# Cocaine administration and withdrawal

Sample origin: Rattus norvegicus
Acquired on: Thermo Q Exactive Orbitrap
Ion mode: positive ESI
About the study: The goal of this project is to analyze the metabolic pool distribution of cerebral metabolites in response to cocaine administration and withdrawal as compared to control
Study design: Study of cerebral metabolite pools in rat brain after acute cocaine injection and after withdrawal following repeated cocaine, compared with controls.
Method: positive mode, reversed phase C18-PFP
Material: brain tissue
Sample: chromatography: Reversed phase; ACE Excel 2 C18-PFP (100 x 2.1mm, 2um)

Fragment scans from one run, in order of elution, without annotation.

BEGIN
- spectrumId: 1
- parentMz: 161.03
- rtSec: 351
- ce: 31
idx;m/e;I(rel) %
1;129.02;100.0
2;143.10;6.8
3;128.02;6.2
4;117.09;5.7
5;133.06;2.5
6;142.10;2.5
END

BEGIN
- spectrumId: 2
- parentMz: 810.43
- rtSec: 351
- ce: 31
idx;m/e;I(rel) %
1;793.05;100.0
2;288.97;87.2
3;360.76;50.9
4;505.00;44.7
5;432.99;41.7
6;432.25;27.0
7;288.35;25.3
8;552.31;22.0
9;720.98;18.4
10;504.25;16.3
END

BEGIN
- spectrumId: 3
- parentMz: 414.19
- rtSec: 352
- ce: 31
idx;m/e;I(rel) %
1;301.21;100.0
2;295.28;43.0
3;371.40;33.2
4;381.17;31.7
5;369.28;24.8
6;385.07;24.6
7;395.23;19.9
8;352.92;18.8
9;370.65;15.9
10;396.14;14.5
END

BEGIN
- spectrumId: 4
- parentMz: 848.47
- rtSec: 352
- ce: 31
idx;m/e;I(rel) %
1;549.47;100.0
2;575.48;77.6
3;577.47;44.6
4;603.47;20.9
5;831.61;17.0
6;551.58;7.7
7;830.94;2.2
END

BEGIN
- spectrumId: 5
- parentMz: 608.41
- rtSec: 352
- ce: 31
idx;m/e;I(rel) %
1;575.33;100.0
2;590.19;41.2
3;325.27;39.9
4;589.27;39.4
5;547.44;34.3
6;591.21;20.3
7;574.69;15.4
8;592.44;14.7
9;576.47;14.1
10;546.76;12.8
END

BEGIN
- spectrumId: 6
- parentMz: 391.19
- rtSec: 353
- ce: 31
idx;m/e;I(rel) %
1;149.09;100.0
2;167.08;17.3
3;279.02;16.3
4;359.50;14.7
5;373.28;14.6
6;305.34;11.1
7;360.84;10.0
8;260.72;8.9
9;358.33;8.8
10;376.93;8.6
END

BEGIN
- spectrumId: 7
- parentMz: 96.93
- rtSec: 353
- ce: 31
idx;m/e;I(rel) %
1;79.14;100.0
2;55.10;90.8
3;69.33;29.9
END

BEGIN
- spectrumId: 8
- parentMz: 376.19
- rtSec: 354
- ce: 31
idx;m/e;I(rel) %
1;359.00;100.0
2;265.25;3.2
3;345.20;2.9
4;359.72;2.1
END

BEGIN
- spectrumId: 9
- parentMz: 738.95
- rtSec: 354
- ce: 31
idx;m/e;I(rel) %
1;695.33;100.0
2;696.59;23.1
3;720.76;22.2
4;721.46;15.8
5;707.67;14.6
6;678.99;10.8
7;719.68;10.4
8;439.47;9.8
9;504.77;8.2
10;288.64;8.1
END

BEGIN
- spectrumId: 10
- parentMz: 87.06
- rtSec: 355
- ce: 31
idx;m/e;I(rel) %
1;55.06;100.0
2;69.07;54.4
3;57.11;11.6
END

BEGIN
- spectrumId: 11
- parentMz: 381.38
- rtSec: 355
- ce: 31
idx;m/e;I(rel) %
1;349.20;100.0
2;363.27;85.5
3;200.27;77.1
4;364.32;49.8
5;362.53;44.5
6;350.20;43.8
7;348.25;33.1
8;381.18;29.4
9;335.31;26.8
10;345.62;25.6
END

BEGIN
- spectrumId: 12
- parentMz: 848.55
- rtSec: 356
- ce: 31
idx;m/e;I(rel) %
1;549.47;100.0
2;575.48;69.0
3;577.48;48.0
4;603.48;19.1
5;831.71;14.6
6;551.48;6.6
7;830.92;2.2
END
